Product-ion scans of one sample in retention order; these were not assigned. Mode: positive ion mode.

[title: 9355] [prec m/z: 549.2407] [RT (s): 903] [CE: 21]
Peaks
60.9786 <23>  163.8360 <22>  195.2349 <23>  203.0853 <100>  262.2121 <19>  320.7007 <18>

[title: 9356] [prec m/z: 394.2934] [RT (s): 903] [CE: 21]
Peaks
149.0236 <48>  150.0263 <63>  151.0281 <45>  151.8668 <39>  195.1220 <39>  209.1173 <100>
283.2334 <40>  343.0810 <42>

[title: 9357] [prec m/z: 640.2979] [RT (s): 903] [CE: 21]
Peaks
102.1276 <100>  203.0852 <48>  210.2243 <15>  248.8607 <16>  375.7336 <16>

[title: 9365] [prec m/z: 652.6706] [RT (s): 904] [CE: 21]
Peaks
72.8897 <6>  88.1121 <100>  416.0345 <6>  565.5669 <7>  652.6704 <25>

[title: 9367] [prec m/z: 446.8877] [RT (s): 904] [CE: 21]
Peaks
51.0823 <45>  64.9775 <37>  89.9710 <44>  94.8933 <39>  149.0235 <87>  174.9380 <100>
213.1582 <38>  272.3261 <40>  350.2174 <40>  422.3444 <48>

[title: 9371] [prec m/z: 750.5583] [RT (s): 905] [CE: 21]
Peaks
88.1120 <100>  607.3890 <2>  663.4509 <1>  750.5577 <57>

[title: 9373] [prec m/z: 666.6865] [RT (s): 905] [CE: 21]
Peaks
102.1276 <100>  139.9277 <6>  168.9294 <5>  184.8326 <5>  215.9378 <6>  253.8829 <5>
282.1725 <6>  294.1570 <6>  299.3046 <7>  366.1928 <5>  387.6773 <5>  497.2717 <6>
524.7930 <6>  554.3393 <11>  565.5647 <15>  569.8770 <5>  640.3415 <5>  666.6877 <18>

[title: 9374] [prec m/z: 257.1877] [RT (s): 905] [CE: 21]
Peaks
55.0359 <1>  195.0129 <2>  237.8545 <1>  257.1876 <100>

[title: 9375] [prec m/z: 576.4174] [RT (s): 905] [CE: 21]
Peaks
88.1120 <100>  101.0490 <15>  102.1275 <77>  576.4153 <44>

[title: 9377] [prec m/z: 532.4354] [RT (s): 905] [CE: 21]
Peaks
68.8877 <22>  142.1224 <100>  157.8208 <21>  507.8366 <22>

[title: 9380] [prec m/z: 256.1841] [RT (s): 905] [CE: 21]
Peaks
88.0758 <1>  102.0914 <1>  125.1074 <1>  194.0093 <4>  256.1841 <100>

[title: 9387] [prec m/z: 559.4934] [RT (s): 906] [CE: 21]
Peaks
281.3490 <47>  475.3963 <77>  517.4452 <100>

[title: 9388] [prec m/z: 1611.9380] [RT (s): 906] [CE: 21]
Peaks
221.0841 <23>  222.0850 <6>  225.0428 <15>  239.0955 <12>  281.0513 <19>  282.0511 <7>
285.0091 <7>  295.1032 <7>  299.0620 <15>  341.0182 <10>  355.0698 <49>  356.0708 <14>
357.0687 <7>  359.0277 <10>  415.0361 <6>  429.0880 <23>  1603.9474 <6>  1611.9340 <100>

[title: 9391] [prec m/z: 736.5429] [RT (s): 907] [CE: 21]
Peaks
202.0898 <4>  220.2624 <3>  274.7046 <3>  429.8193 <3>  495.2645 <3>  514.2656 <3>
551.3287 <10>  579.8565 <3>  607.3887 <11>  663.4540 <16>  736.5422 <100>

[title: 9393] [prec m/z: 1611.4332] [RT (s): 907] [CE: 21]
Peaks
221.0841 <40>  223.0629 <7>  225.0427 <16>  227.0219 <7>  239.0943 <10>  281.0515 <21>
285.0111 <10>  295.1046 <9>  299.0606 <21>  341.0179 <13>  355.0693 <50>  356.0709 <10>
357.0671 <11>  359.0280 <17>  414.1876 <6>  429.0885 <15>  430.0926 <7>  1611.4379 <100>

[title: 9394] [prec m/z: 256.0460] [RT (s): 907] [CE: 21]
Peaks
88.0757 <7>  125.1072 <9>  194.0092 <63>  256.0460 <100>

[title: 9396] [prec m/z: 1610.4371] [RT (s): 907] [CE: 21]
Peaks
221.0843 <38>  225.0430 <48>  239.0945 <26>  261.0414 <19>  268.2780 <23>  281.0509 <53>
299.0629 <30>  306.9430 <22>  341.0173 <28>  344.3843 <21>  355.0700 <89>  359.0286 <40>
415.0383 <21>  429.0899 <39>  637.0400 <22>  1181.4916 <22>  1511.5652 <20>  1610.4449 <100>

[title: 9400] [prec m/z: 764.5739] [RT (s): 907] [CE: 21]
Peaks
102.1276 <100>  607.3909 <1>  764.5737 <38>

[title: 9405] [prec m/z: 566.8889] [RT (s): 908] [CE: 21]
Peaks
82.0893 <35>  158.9643 <85>  183.8711 <33>  190.9299 <34>  232.8171 <35>  272.1296 <33>
282.2797 <84>  282.2979 <42>  283.2823 <57>  299.3057 <100>  300.3100 <74>  309.3261 <54>
310.3099 <86>  311.3141 <70>  328.3408 <74>  430.9136 <75>  516.0759 <35>

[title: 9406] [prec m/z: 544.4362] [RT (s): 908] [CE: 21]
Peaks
98.9231 <41>  128.1022 <39>  227.0831 <100>  251.9900 <45>  334.6920 <34>  346.8665 <37>
509.7094 <49>

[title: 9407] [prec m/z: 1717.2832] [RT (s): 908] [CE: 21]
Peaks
179.6163 <96>  351.1134 <100>

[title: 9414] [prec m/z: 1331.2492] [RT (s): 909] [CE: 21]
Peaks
149.1326 <15>  161.1328 <6>  163.1482 <9>  177.1639 <6>  180.0039 <4>  234.0938 <5>
880.0098 <6>  1037.4070 <6>  1331.2509 <100>

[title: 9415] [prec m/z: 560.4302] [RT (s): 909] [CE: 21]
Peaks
158.9641 <100>  170.1530 <62>  191.0755 <44>  202.0897 <89>  203.9330 <44>  238.9899 <46>
457.9396 <43>

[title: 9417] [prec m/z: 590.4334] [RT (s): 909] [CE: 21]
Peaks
78.9074 <15>  101.0474 <15>  102.1276 <100>  164.8608 <14>  229.2565 <14>  265.7279 <14>
282.3438 <13>  334.7513 <14>  373.2259 <17>  378.8607 <15>  404.0301 <15>  511.0166 <15>
590.4303 <20>

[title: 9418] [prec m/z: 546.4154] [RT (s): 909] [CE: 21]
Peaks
58.0146 <41>  130.8635 <41>  156.1387 <100>  158.9647 <47>  248.9060 <46>  253.7292 <48>
304.7073 <46>

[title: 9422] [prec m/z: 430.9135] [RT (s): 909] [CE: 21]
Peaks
60.0809 <7>  64.9774 <10>  98.9841 <4>  158.9640 <100>  314.2918 <3>  430.9143 <17>

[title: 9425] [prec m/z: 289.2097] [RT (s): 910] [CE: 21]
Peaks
57.5874 <10>  60.9354 <10>  69.1770 <12>  80.2456 <11>  87.7211 <11>  88.1120 <100>
99.7064 <11>  139.4960 <14>

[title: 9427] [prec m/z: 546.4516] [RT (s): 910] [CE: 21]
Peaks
59.0245 <29>  64.9775 <30>  71.0774 <27>  127.9083 <27>  128.1089 <27>  138.1713 <32>
156.1383 <100>  366.4365 <33>

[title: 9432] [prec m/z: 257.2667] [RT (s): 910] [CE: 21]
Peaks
120.0034 <1>  195.0125 <3>  196.0054 <1>  257.2668 <100>

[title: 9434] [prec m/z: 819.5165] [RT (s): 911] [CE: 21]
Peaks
88.1122 <48>  92.9406 <57>  156.1749 <100>  170.9678 <53>  202.0664 <59>  429.2375 <55>
621.2365 <60>

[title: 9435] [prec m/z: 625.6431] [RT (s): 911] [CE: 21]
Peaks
86.9557 <22>  88.1122 <100>  156.8693 <20>  170.8275 <25>  196.7704 <23>  226.8644 <22>
245.0174 <21>  257.3057 <24>  295.6759 <24>  513.2554 <63>  566.5658 <34>  569.3193 <31>
625.6387 <100>

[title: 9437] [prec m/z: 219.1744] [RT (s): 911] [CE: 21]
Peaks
119.1570 <2>  219.1742 <100>

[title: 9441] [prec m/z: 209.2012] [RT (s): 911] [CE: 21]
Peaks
149.0233 <5>  167.0338 <1>  209.2011 <100>

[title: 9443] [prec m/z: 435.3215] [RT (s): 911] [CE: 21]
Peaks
106.0075 <21>  112.9247 <24>  165.1688 <22>  192.2223 <18>  207.9440 <18>  261.9546 <18>
300.1619 <19>  397.0697 <19>  435.3250 <100>

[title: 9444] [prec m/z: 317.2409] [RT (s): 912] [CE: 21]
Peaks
67.0020 <12>  76.9539 <11>  77.0948 <9>  100.0095 <9>  102.1277 <100>  181.8800 <10>
227.1536 <10>

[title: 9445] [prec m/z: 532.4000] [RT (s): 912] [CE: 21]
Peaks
60.0474 <25>  142.1228 <100>  192.1578 <27>  192.8554 <26>  262.7557 <28>

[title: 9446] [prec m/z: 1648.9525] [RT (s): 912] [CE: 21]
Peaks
239.0951 <10>  281.0513 <14>  295.1029 <8>  299.0619 <24>  344.0372 <6>  354.3146 <7>
355.0701 <45>  356.0699 <13>  357.0671 <10>  359.0287 <15>  429.0888 <18>  431.0854 <6>
444.5909 <6>  452.8107 <7>  534.5185 <7>  563.7041 <6>  1157.3699 <7>  1648.9397 <100>

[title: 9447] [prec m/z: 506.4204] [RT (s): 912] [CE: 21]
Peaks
103.9391 <83>  209.1118 <100>  371.1647 <90>

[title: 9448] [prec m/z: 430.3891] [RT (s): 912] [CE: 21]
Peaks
60.0809 <10>  64.9774 <12>  64.9847 <3>  98.9843 <6>  158.9640 <100>  411.8195 <3>
430.3888 <6>

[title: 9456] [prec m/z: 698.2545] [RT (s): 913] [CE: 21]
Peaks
92.1177 <24>  102.1275 <27>  111.8500 <23>  167.0765 <20>  221.0841 <28>  225.0431 <33>
239.0956 <37>  246.0090 <25>  336.9159 <22>  344.2015 <22>  382.0323 <24>  444.6862 <21>
496.3018 <25>  585.1829 <22>  587.9654 <22>  698.2505 <100>

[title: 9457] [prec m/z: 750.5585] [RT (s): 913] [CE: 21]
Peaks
88.1121 <100>  89.1155 <42>  107.0847 <18>  151.0512 <21>  326.7979 <19>  370.6823 <19>

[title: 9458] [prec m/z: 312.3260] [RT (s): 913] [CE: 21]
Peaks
58.0538 <8>  69.9339 <7>  100.9437 <6>  120.1042 <6>  126.1195 <6>  138.0613 <7>
207.1864 <8>  214.1862 <8>  312.3259 <100>

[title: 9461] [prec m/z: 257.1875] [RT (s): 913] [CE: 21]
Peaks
71.0782 <1>  84.9581 <1>  91.1020 <1>  195.0125 <3>  211.8248 <1>  257.1875 <100>

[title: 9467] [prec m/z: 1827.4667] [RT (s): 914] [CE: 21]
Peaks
173.0583 <88>  173.5623 <73>  219.7027 <71>  283.4326 <84>  725.7521 <97>  829.2365 <79>
829.3524 <74>  1579.2118 <75>  1612.9694 <100>

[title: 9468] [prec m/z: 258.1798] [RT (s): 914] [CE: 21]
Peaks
85.0239 <4>  127.8281 <4>  196.0053 <12>  258.1788 <100>

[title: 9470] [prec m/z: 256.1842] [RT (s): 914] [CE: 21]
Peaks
88.0758 <1>  125.1076 <1>  174.1058 <1>  194.0093 <5>  256.1841 <100>

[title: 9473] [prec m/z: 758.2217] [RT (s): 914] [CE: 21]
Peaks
102.1276 <4>  149.0451 <8>  202.0900 <6>  221.0845 <5>  225.0419 <4>  239.0947 <7>
281.0511 <13>  299.0616 <27>  341.0185 <6>  355.0695 <14>  359.0285 <13>  359.7293 <3>
415.0362 <17>  429.0886 <10>  503.1059 <10>  673.3887 <3>  758.2215 <100>

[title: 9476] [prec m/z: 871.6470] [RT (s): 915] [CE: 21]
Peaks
91.9343 <14>  102.8754 <14>  131.8811 <18>  155.1080 <15>  181.8489 <15>  209.2012 <100>
312.0959 <14>  313.2772 <14>  348.7496 <16>  402.8564 <15>  423.2724 <14>  452.2616 <18>
555.7019 <15>  811.9240 <14>

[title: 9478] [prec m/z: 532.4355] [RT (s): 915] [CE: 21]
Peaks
66.9893 <21>  77.0820 <25>  81.0820 <21>  88.8769 <22>  122.0236 <23>  142.1226 <100>
191.0236 <21>  235.2982 <20>  290.9007 <24>  305.8005 <21>  315.1634 <19>  320.0157 <28>
445.8430 <23>

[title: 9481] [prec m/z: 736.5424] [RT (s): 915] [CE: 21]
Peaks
209.0474 <3>  230.1448 <3>  252.2643 <3>  480.3884 <4>  551.3279 <12>  607.3910 <16>
663.4535 <12>  736.5428 <100>

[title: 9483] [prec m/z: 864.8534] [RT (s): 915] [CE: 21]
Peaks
180.9883 <6>  200.2010 <6>  369.3516 <100>  478.1535 <5>  507.3611 <5>  772.3359 <5>

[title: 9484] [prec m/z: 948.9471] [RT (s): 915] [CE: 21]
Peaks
102.1277 <100>  102.8900 <10>  123.8821 <10>  293.0276 <12>

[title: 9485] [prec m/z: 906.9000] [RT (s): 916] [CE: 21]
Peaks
173.9517 <41>  176.0612 <45>  268.0049 <36>  337.8871 <43>  355.0699 <100>  429.0900 <49>
486.9030 <38>  889.3316 <43>

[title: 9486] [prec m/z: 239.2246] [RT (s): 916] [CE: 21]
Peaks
54.9333 <9>  70.9867 <7>  102.1276 <100>  160.1874 <7>

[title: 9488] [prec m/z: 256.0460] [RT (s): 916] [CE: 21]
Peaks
125.1073 <8>  194.0092 <60>  256.0460 <100>

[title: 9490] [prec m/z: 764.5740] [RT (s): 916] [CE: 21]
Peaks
102.1276 <100>  607.3901 <1>  764.5739 <37>

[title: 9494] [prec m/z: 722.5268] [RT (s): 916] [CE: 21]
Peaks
89.0804 <2>  108.9655 <2>  274.8395 <2>  381.4053 <3>  472.8452 <3>  494.6508 <2>
495.2642 <12>  551.3279 <20>  607.3912 <34>  618.5620 <3>  663.4548 <28>  722.5266 <100>

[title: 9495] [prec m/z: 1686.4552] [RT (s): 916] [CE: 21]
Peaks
239.0948 <11>  259.4622 <6>  276.5164 <7>  281.0512 <13>  299.0619 <26>  308.2312 <7>
355.0696 <38>  356.0702 <12>  360.0269 <7>  417.0357 <6>  429.0882 <9>  519.4839 <6>
822.6369 <7>  1686.4515 <100>

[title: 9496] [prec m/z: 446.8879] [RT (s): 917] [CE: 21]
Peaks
54.9780 <35>  115.8783 <33>  149.0237 <55>  156.0069 <41>  174.9380 <100>  230.0565 <37>

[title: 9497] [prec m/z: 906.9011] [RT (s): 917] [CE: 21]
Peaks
99.0463 <56>  149.0450 <68>  175.0289 <63>  285.2159 <63>  288.8019 <66>  352.8099 <59>
355.0696 <100>  356.0710 <96>  609.2915 <62>

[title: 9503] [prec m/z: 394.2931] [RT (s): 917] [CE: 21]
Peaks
64.9774 <63>  150.0269 <80>  209.1176 <100>

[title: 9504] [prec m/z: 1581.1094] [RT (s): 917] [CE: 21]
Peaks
175.2558 <77>  175.5782 <85>  177.1625 <84>  202.2819 <81>  280.4830 <81>  1070.8519 <100>
1144.4336 <88>  1402.7639 <97>

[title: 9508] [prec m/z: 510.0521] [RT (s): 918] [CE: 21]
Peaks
57.2971 <79>  95.4522 <100>  96.1183 <86>  127.7726 <82>  131.8001 <87>  255.0778 <81>
334.0496 <76>

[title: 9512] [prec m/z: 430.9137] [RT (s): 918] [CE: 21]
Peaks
60.0809 <9>  64.9775 <10>  88.9370 <4>  98.9842 <6>  98.9972 <3>  144.1422 <3>
158.9640 <100>  212.9161 <3>  223.8160 <3>  247.8745 <3>  311.2943 <5>  430.9163 <16>

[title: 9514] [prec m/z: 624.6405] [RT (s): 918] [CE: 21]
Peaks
75.8966 <9>  88.1120 <100>  105.0834 <8>  158.9635 <16>  168.0027 <8>  239.0949 <12>
256.1130 <9>  299.0620 <9>  349.8050 <7>  407.3648 <8>  424.6917 <8>  513.2573 <13>
553.8639 <8>  565.5655 <20>  624.6353 <56>

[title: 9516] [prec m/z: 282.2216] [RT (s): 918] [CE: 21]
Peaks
85.9558 <4>  105.9099 <4>  215.2256 <4>  282.2218 <100>

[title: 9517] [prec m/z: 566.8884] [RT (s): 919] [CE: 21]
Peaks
68.0181 <36>  102.1279 <39>  158.9642 <77>  282.2793 <65>  283.2826 <100>  287.9766 <32>
299.3073 <58>  300.3089 <67>  310.3099 <71>  310.3300 <62>  311.3146 <93>  327.3394 <34>
328.3412 <74>  430.9130 <81>

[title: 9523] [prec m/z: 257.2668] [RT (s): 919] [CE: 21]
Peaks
126.9958 <1>  195.0121 <2>  196.0055 <1>  257.2669 <100>

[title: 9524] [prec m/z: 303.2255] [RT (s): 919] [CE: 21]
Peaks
102.1278 <100>  124.8830 <9>  129.1071 <7>  138.9117 <7>  145.9186 <7>  214.8350 <7>
253.1945 <9>  263.1839 <8>  264.9438 <8>

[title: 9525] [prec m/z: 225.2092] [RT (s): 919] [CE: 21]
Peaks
100.1120 <93>  102.1276 <100>  143.1179 <8>

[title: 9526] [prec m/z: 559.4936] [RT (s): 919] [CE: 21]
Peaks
84.0457 <75>  304.7589 <83>  331.8841 <81>  336.4179 <82>  438.4747 <78>  475.3997 <100>

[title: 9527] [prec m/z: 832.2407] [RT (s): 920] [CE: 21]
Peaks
87.9271 <7>  170.1539 <7>  202.0896 <13>  221.0847 <16>  225.0435 <9>  239.0954 <9>
281.0519 <9>  285.0096 <8>  299.0615 <23>  355.0698 <58>  359.0295 <9>  415.0354 <19>
459.4685 <7>  620.5333 <7>  832.2391 <100>

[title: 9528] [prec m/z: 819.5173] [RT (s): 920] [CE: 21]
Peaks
125.9058 <50>  126.9684 <55>  227.1065 <52>  277.1984 <52>  334.1737 <57>  413.2664 <100>
456.6712 <58>  803.0231 <61>

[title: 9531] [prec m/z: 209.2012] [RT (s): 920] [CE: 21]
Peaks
149.0233 <4>  167.0336 <1>  209.2010 <100>

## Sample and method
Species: Homo sapiens; human cytomegalovirus
Mass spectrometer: Thermo Orbitrap Exploris 240
Strain: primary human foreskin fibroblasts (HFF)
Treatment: HCMV infection with vehicle (water)
Material: cultured primary fibroblast cells
Method: positive mode, reversed phase C18
Time: 72 hours post infection
Run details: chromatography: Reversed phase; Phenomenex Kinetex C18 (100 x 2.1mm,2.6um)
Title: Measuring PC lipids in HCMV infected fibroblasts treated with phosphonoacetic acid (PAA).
